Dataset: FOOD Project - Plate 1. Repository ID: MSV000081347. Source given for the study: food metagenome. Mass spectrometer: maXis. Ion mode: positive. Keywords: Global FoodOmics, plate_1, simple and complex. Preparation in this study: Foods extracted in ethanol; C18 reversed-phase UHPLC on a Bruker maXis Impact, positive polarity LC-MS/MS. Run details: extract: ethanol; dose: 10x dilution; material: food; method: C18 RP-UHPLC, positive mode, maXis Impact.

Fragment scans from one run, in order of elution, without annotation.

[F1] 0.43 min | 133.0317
107.051; 47
91.056; 95
87.100; 107
87.027; 52
86.097; 999
73.068; 46
70.996; 65
70.069; 48
69.071; 199

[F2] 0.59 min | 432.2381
338.169; 85
337.164; 684
320.156; 131
319.154; 999
317.099; 46
302.128; 89
301.142; 143
242.089; 63
224.080; 622
207.052; 127
206.070; 266
189.041; 63
188.059; 97
182.080; 58
165.054; 53
160.063; 46
132.103; 57
121.065; 104

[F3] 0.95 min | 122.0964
106.073; 140
106.048; 73
105.070; 999
105.045; 657
104.059; 86
103.054; 688
96.052; 44
95.049; 381
79.055; 394
77.039; 300

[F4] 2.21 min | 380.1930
380.193; 270
342.176; 102
281.074; 66
269.156; 64
217.124; 85
216.123; 188
198.133; 55
198.110; 69
197.129; 121
157.084; 100
156.076; 999
110.071; 708
86.098; 92

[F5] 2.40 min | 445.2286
332.141; 37
247.114; 37
246.116; 108
245.112; 999
215.138; 34
185.094; 77
173.127; 73
157.100; 34
148.060; 64
129.102; 35
116.072; 34
110.072; 32
86.097; 44
84.082; 33
70.066; 172

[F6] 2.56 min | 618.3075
540.004; 106
499.250; 69
405.197; 184
387.186; 81
370.207; 77
313.186; 284
288.117; 114
286.138; 172
271.139; 118
231.096; 134
215.121; 106
214.117; 926
200.102; 256
187.126; 85
187.070; 122
186.123; 999
169.096; 84
157.097; 100

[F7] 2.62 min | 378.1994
279.132; 51
235.142; 158
137.078; 93
136.075; 999
116.070; 236
72.081; 51

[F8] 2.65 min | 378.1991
279.131; 44
235.141; 144
159.090; 43
137.078; 87
136.074; 999
116.070; 255
72.081; 54
70.066; 32

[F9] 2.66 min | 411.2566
214.125; 113
213.121; 999
171.148; 115
116.070; 159
72.081; 39
70.066; 93

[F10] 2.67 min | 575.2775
575.279; 347
429.214; 214
428.210; 999
332.163; 91
331.159; 561
323.168; 69
314.132; 68
246.129; 71
245.126; 441
234.107; 105
226.117; 234
218.135; 80
217.132; 653
217.080; 73
216.095; 94
198.122; 55
120.080; 345
70.066; 135

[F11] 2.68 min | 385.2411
270.178; 40
200.146; 62
199.142; 535
188.110; 48
187.106; 578
172.151; 94
171.148; 999
171.112; 50
143.117; 69
117.073; 53
116.070; 957
72.081; 276
70.066; 39

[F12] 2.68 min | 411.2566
214.124; 116
213.121; 999
171.148; 117
116.070; 166
72.081; 45
70.066; 99

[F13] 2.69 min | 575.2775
575.279; 349
429.213; 221
428.210; 999
332.161; 98
331.158; 588
323.169; 73
246.130; 83
245.126; 447
234.106; 108
226.116; 273
218.135; 87
217.132; 639
217.081; 93
216.097; 83
213.121; 347
198.121; 79
120.079; 333
70.066; 161

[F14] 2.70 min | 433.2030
391.189; 253
338.180; 105
336.187; 157
326.155; 205
321.151; 194
217.079; 131
189.085; 192
188.109; 75
187.106; 999
175.117; 116
157.095; 107
142.085; 343
129.100; 81
127.085; 183
115.085; 83
112.086; 92
72.082; 119
70.065; 271

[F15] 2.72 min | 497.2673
250.153; 33
240.167; 37
231.114; 111
230.111; 999
213.085; 123
156.084; 42
155.080; 475
133.059; 52
127.085; 253
70.066; 80

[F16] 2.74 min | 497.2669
250.153; 36
240.168; 43
231.115; 118
230.111; 999
213.085; 129
156.082; 47
155.080; 499
133.059; 64
129.101; 48
127.085; 291
70.066; 93

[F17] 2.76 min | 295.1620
137.077; 86
136.074; 999
119.048; 179
91.053; 140

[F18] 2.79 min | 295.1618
137.078; 73
136.074; 999
129.102; 54
119.048; 220
118.064; 32
110.071; 33
91.053; 134
84.081; 47

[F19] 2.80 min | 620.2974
558.010; 162
541.001; 55
540.000; 496
477.983; 159
475.986; 93
455.980; 67
415.965; 57
413.971; 53
393.965; 97
343.191; 59
279.113; 45
278.111; 296
261.083; 59
245.129; 102
244.126; 999
233.088; 49
147.075; 170
136.075; 122

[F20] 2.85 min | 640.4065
640.407; 999
623.377; 18
428.254; 15
412.231; 25
411.231; 113
379.243; 24
354.209; 49
270.178; 14
257.157; 21
254.147; 22
230.113; 22
226.151; 18
185.163; 23
175.116; 52
169.130; 25
155.079; 41
129.101; 17
127.083; 14

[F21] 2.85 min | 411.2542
266.122; 66
229.151; 93
214.123; 135
213.120; 999
171.147; 122
155.089; 75
129.099; 68
116.069; 154
110.070; 126
72.081; 41
70.066; 147

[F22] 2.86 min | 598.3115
598.312; 111
369.208; 137
342.216; 67
341.214; 362
257.128; 50
256.126; 369
240.167; 62
231.113; 110
230.110; 999
213.084; 72
184.149; 55
183.147; 463
159.074; 42
155.079; 40
133.059; 35
70.065; 115

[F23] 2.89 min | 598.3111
598.311; 104
369.208; 131
342.216; 72
341.213; 379
257.128; 49
256.125; 374
240.167; 64
231.113; 109
230.110; 999
213.083; 74
184.150; 55
183.146; 493
159.074; 47
155.079; 39
133.059; 37
70.065; 116

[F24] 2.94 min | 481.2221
262.141; 46
261.140; 312
249.155; 50
222.093; 47
221.089; 270
194.097; 112
193.094; 999
148.058; 215
137.077; 79
136.074; 893
130.047; 50
129.100; 32
86.096; 331

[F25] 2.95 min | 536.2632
423.181; 154
406.155; 102
389.213; 113
276.119; 555
261.155; 196
260.091; 102
259.089; 726
258.104; 999
241.078; 341
233.162; 473
165.099; 293
148.058; 156
130.048; 101
121.082; 97
120.079; 947
101.070; 188
86.095; 257
84.043; 128

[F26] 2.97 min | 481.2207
317.064; 99
261.140; 267
249.155; 84
244.164; 71
231.114; 59
230.110; 51
226.151; 51
221.087; 166
213.120; 62
194.097; 136
193.094; 999
148.059; 151
137.077; 99
136.074; 734
129.098; 73
120.079; 69
116.068; 59
86.095; 376

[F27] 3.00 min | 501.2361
258.119; 39
245.128; 127
244.125; 999
230.125; 87
227.098; 66
187.082; 132
159.088; 45
148.076; 31
147.074; 327
132.078; 48
130.048; 74
99.053; 42
70.065; 55

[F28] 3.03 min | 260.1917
120.078; 999
116.068; 241
103.053; 115
84.080; 175
70.065; 61

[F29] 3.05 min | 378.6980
263.133; 486
251.145; 221
244.124; 84
235.115; 108
234.119; 177
226.114; 109
224.170; 137
223.151; 151
209.088; 138
178.130; 90
176.115; 121
166.058; 319
129.100; 664
120.078; 144
110.069; 999
88.038; 84
84.080; 367
70.065; 251

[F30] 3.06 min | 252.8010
223.151; 51
209.088; 82
184.104; 68
178.130; 51
176.115; 163
167.078; 51
139.084; 130
129.099; 377
121.081; 70
120.078; 803
111.072; 54
110.069; 999
103.052; 311
93.043; 65
86.095; 89
84.080; 336
83.059; 67
70.065; 209

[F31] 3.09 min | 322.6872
245.163; 121
244.160; 999
226.151; 136
217.132; 113
189.065; 249
172.111; 96
169.130; 367
161.070; 112
147.110; 557
136.073; 145
130.084; 380
129.100; 391
124.110; 94
110.069; 117
104.051; 171
86.095; 530
84.079; 153
70.065; 260

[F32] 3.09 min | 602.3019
472.195; 357
455.169; 187
359.112; 275
357.205; 262
357.170; 573
340.142; 272
294.139; 312
246.139; 296
244.088; 632
228.129; 999
226.077; 234
216.092; 175
211.103; 225
200.135; 270
183.145; 356
183.109; 244
147.073; 217
86.095; 414

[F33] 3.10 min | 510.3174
312.184; 33
214.122; 127
213.118; 999
200.142; 31
199.139; 258
197.124; 45
171.145; 223
116.068; 92
72.080; 31
70.065; 47

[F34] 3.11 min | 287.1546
217.128; 74
215.127; 84
214.125; 999
197.099; 166
187.133; 71
186.131; 671
169.105; 420
157.105; 92
155.078; 244
154.094; 55
152.078; 47
140.079; 59
127.084; 346
120.078; 199
116.068; 528
113.068; 146
112.085; 302
70.065; 565

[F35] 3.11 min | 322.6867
245.161; 84
244.159; 999
226.149; 149
217.132; 190
189.065; 246
172.110; 127
169.129; 319
161.071; 95
147.109; 523
130.083; 354
129.100; 349
120.079; 88
110.069; 106
104.051; 194
86.095; 568
84.080; 229
72.080; 104
70.064; 163

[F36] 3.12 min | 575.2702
575.271; 226
573.302; 999
556.274; 163
476.250; 92
429.207; 166
428.204; 683
413.219; 84
331.154; 348
245.123; 339
234.103; 87
226.113; 171
218.132; 78
217.128; 444
197.099; 116
169.104; 95
155.078; 83
120.078; 243
70.065; 107

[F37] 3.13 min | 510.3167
312.184; 30
214.121; 128
213.118; 999
200.142; 35
199.139; 261
197.124; 43
171.145; 236
116.068; 100
72.080; 33
70.065; 54

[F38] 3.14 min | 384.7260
325.216; 400
256.160; 167
244.159; 108
226.150; 861
216.093; 176
215.133; 160
210.156; 130
185.159; 107
181.056; 204
164.031; 139
129.099; 999
127.084; 118
126.052; 178
116.068; 529
105.063; 461
86.096; 171
84.080; 156
70.064; 315

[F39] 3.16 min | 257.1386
235.114; 87
234.118; 31
178.130; 54
166.057; 75
120.078; 256
111.071; 52
110.069; 999
103.052; 57
93.043; 59
86.095; 160
83.059; 66
70.064; 125

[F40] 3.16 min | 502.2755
372.172; 71
371.183; 135
354.158; 93
260.154; 275
258.102; 118
244.132; 133
243.129; 999
242.144; 803
240.092; 236
215.134; 457
197.124; 360
147.073; 94
132.099; 259
129.063; 150
102.053; 153
101.069; 226
86.095; 305
84.043; 154

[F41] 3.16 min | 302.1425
285.116; 43
170.056; 155
160.091; 99
159.088; 999
144.078; 85
142.061; 69
133.081; 37
132.078; 341
130.062; 123
116.068; 66
114.052; 81

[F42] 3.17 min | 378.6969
263.133; 545
251.144; 220
244.123; 110
243.082; 185
235.113; 123
234.118; 182
226.112; 110
224.170; 116
223.149; 188
209.087; 158
199.103; 94
178.130; 108
166.056; 391
129.099; 760
120.078; 190
110.069; 999
84.079; 449
70.065; 288

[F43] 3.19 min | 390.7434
341.246; 307
323.236; 178
313.252; 126
245.125; 126
244.123; 999
227.096; 222
211.139; 257
200.171; 160
197.160; 223
197.123; 121
183.144; 439
181.129; 308
169.130; 216
147.073; 793
130.047; 399
129.099; 375
84.079; 458
70.064; 362

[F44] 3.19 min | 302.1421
285.117; 47
170.056; 159
160.091; 96
159.088; 999
144.077; 89
142.062; 69
133.080; 36
132.077; 339
130.062; 112
125.068; 32
116.068; 71
114.052; 75

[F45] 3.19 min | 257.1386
235.115; 86
234.118; 47
178.128; 50
171.143; 64
166.057; 58
149.007; 32
129.097; 32
120.078; 336
111.071; 43
110.069; 999
103.052; 120
95.058; 47
93.042; 40
86.094; 146
84.080; 65
70.064; 182

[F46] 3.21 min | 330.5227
303.184; 140
286.157; 103
278.106; 104
274.148; 164
254.143; 108
198.118; 123
197.123; 108
181.129; 101
138.124; 101
136.072; 999
132.099; 177
129.099; 447
115.083; 159
86.094; 359
84.079; 958
84.043; 409
72.080; 160
70.064; 400

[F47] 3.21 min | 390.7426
341.246; 320
323.235; 210
245.125; 125
244.122; 999
227.096; 232
211.138; 288
210.154; 129
200.170; 215
197.159; 238
197.123; 119
183.144; 509
181.129; 349
169.129; 239
147.072; 808
130.046; 450
129.099; 513
84.079; 555
70.064; 479

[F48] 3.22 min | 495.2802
357.202; 764
351.709; 463
340.177; 854
331.072; 343
303.184; 405
278.106; 557
260.153; 329
257.190; 361
243.128; 582
242.144; 645
226.112; 999
198.118; 514
136.072; 793
132.098; 343
129.099; 703
115.083; 454
84.079; 930
70.064; 560

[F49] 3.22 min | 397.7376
329.182; 235
312.159; 266
254.145; 271
226.149; 439
185.161; 518
173.087; 260
169.129; 364
155.077; 999
136.072; 798
129.099; 905
127.083; 757
120.076; 674
116.068; 538
110.068; 755
86.095; 732
84.079; 269
72.079; 388
70.064; 602

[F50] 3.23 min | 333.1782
263.132; 306
251.143; 72
244.122; 72
235.113; 80
226.112; 165
226.076; 104
209.087; 82
198.082; 130
181.056; 128
176.113; 313
166.057; 113
129.099; 677
120.077; 188
110.068; 999
86.095; 343
84.079; 279
84.043; 216
70.064; 249

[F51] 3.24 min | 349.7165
245.162; 113
244.159; 999
243.127; 235
226.148; 140
216.136; 108
215.133; 947
197.123; 130
185.159; 60
170.113; 63
147.109; 501
130.083; 248
129.099; 210
102.052; 160
86.094; 697
84.079; 119
84.043; 55
72.079; 51
70.064; 173

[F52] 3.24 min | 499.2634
494.259; 169
466.264; 161
434.213; 99
400.187; 145
382.177; 138
339.193; 107
264.135; 183
263.131; 999
251.143; 114
244.122; 179
242.143; 148
235.113; 157
226.112; 146
131.114; 326
129.099; 390
110.068; 448
86.095; 476
70.064; 156

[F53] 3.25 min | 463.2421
280.130; 174
279.126; 999
244.121; 30
233.121; 33
226.148; 38
182.076; 50
157.129; 219
136.071; 49
130.065; 32
129.100; 32
116.067; 38
110.068; 49
86.094; 101
84.079; 31
70.064; 215

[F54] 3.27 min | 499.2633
494.260; 174
467.252; 114
466.266; 129
400.187; 161
382.175; 162
354.164; 113
339.191; 129
264.134; 193
263.131; 999
244.122; 194
242.142; 151
235.113; 139
226.112; 155
131.114; 373
129.099; 440
110.068; 517
86.095; 530
70.064; 197

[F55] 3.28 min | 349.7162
244.159; 951
243.128; 233
215.132; 917
213.155; 278
197.123; 165
185.159; 413
183.107; 163
166.080; 168
147.109; 440
136.071; 287
130.083; 243
129.099; 271
120.076; 221
102.053; 197
86.095; 999
84.079; 263
72.080; 165
70.065; 198

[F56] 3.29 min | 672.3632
672.364; 999
575.312; 51
512.283; 31
428.238; 176
344.117; 79
339.192; 103
302.141; 36
256.169; 49
247.067; 58
239.143; 90
219.073; 40
218.107; 115
213.117; 65
211.138; 65
201.081; 75
200.097; 73
183.144; 119
155.077; 55

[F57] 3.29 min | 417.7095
319.166; 153
296.161; 133
242.118; 153
240.146; 145
239.143; 749
217.125; 148
216.117; 288
211.107; 217
206.115; 193
197.110; 323
196.102; 169
182.107; 231
180.096; 402
155.078; 233
127.082; 133
120.078; 264
116.067; 999
70.064; 358

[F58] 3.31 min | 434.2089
355.149; 76
337.140; 105
289.149; 91
264.134; 130
263.131; 780
251.142; 113
235.113; 79
226.111; 200
223.148; 79
207.143; 88
181.055; 87
176.113; 250
166.056; 157
129.098; 861
120.077; 170
110.068; 999
84.079; 253
70.064; 311

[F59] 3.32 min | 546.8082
540.298; 90
535.343; 42
438.295; 82
369.238; 39
353.208; 44
325.213; 105
245.124; 133
244.122; 999
227.151; 42
227.095; 97
226.148; 311
216.091; 161
181.055; 38
147.072; 356
130.046; 73
129.098; 70
105.063; 81
70.064; 73

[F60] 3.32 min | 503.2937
436.244; 129
408.248; 105
336.192; 78
245.124; 148
244.121; 999
233.157; 178
227.096; 274
226.111; 162
209.086; 79
208.101; 152
181.091; 86
147.072; 490
130.046; 137
129.098; 230
120.077; 185
101.068; 102
86.094; 73
70.064; 131

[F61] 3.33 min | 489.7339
453.195; 57
451.252; 59
434.228; 58
383.191; 147
382.690; 298
373.170; 69
356.144; 92
263.131; 186
217.075; 105
189.082; 83
188.105; 107
187.102; 999
157.093; 92
142.082; 206
136.071; 139
127.083; 116
115.084; 60
70.064; 167

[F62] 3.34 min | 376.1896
263.131; 609
251.142; 126
244.121; 114
235.112; 111
226.111; 210
197.122; 457
181.055; 102
176.113; 253
166.056; 150
129.098; 722
120.077; 183
110.068; 999
102.052; 112
101.068; 111
86.094; 500
84.079; 210
84.042; 546
70.064; 236

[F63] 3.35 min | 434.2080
337.137; 93
289.149; 83
264.133; 116
263.130; 674
251.141; 102
235.112; 73
226.111; 207
221.133; 77
207.143; 104
181.057; 79
176.113; 254
166.056; 131
129.098; 839
120.077; 173
116.067; 85
110.068; 999
84.078; 223
70.064; 336

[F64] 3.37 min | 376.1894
263.130; 548
251.142; 120
244.121; 125
235.112; 127
226.111; 191
215.131; 101
197.122; 431
176.113; 270
166.056; 173
129.098; 747
120.077; 354
110.068; 999
102.052; 108
101.067; 128
86.094; 509
84.079; 269
84.042; 559
70.064; 292

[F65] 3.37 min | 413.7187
410.238; 336
382.243; 251
368.194; 96
342.193; 206
254.144; 115
240.149; 172
239.142; 182
229.125; 194
226.147; 106
217.126; 105
197.097; 119
169.127; 128
155.076; 787
132.077; 214
127.082; 608
116.067; 999
112.083; 138
70.064; 487

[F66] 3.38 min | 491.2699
280.128; 79
279.125; 441
262.099; 34
235.136; 36
214.156; 52
213.153; 368
186.162; 77
185.159; 618
137.075; 101
136.071; 999
116.067; 404
86.094; 135
72.079; 35

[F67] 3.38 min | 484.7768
438.293; 130
369.238; 87
325.212; 245
307.204; 62
244.083; 96
227.150; 120
226.147; 751
226.075; 70
216.090; 168
201.117; 244
174.127; 100
173.123; 999
136.071; 75
129.099; 389
116.067; 428
105.062; 69
86.094; 298
70.064; 103

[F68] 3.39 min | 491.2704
280.128; 61
279.125; 366
262.099; 31
235.137; 35
214.155; 43
213.153; 317
186.162; 73
185.159; 599
137.074; 100
136.071; 999
116.067; 428
86.094; 165
72.080; 42

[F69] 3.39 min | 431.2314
406.196; 592
389.169; 446
388.186; 339
361.176; 352
340.176; 415
278.105; 451
274.146; 476
247.135; 333
242.143; 348
226.110; 543
198.118; 410
136.071; 541
132.097; 388
129.098; 811
115.083; 348
84.079; 999
84.042; 368
70.064; 632

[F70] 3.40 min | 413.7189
410.239; 309
382.242; 301
342.192; 145
254.143; 133
240.151; 216
239.142; 185
229.127; 177
226.147; 116
217.126; 168
216.114; 124
169.128; 185
155.076; 795
132.076; 224
127.082; 673
120.077; 139
116.067; 999
112.083; 119
70.064; 593

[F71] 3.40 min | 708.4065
708.407; 203
497.300; 271
496.297; 999
478.287; 124
468.303; 165
398.235; 230
397.232; 991
395.253; 96
369.237; 159
312.181; 89
299.169; 94
298.166; 611
296.187; 194
214.119; 103
213.116; 852
199.101; 139
197.122; 157
169.128; 76

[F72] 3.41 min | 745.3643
745.364; 428
517.268; 112
516.266; 364
498.255; 126
497.256; 95
489.273; 117
488.271; 398
403.186; 83
369.200; 114
341.208; 113
288.126; 83
268.157; 105
240.163; 199
231.108; 121
230.106; 999
183.144; 175
155.076; 148
120.076; 92

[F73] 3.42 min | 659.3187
659.319; 34
490.222; 52
489.219; 185
415.220; 38
392.169; 67
387.227; 38
268.157; 104
246.109; 120
245.106; 999
218.129; 31
217.126; 213
171.107; 41
70.064; 54

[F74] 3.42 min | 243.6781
147.109; 60
130.100; 55
130.083; 54
129.098; 927
101.105; 40
86.094; 354
85.081; 40
84.079; 999
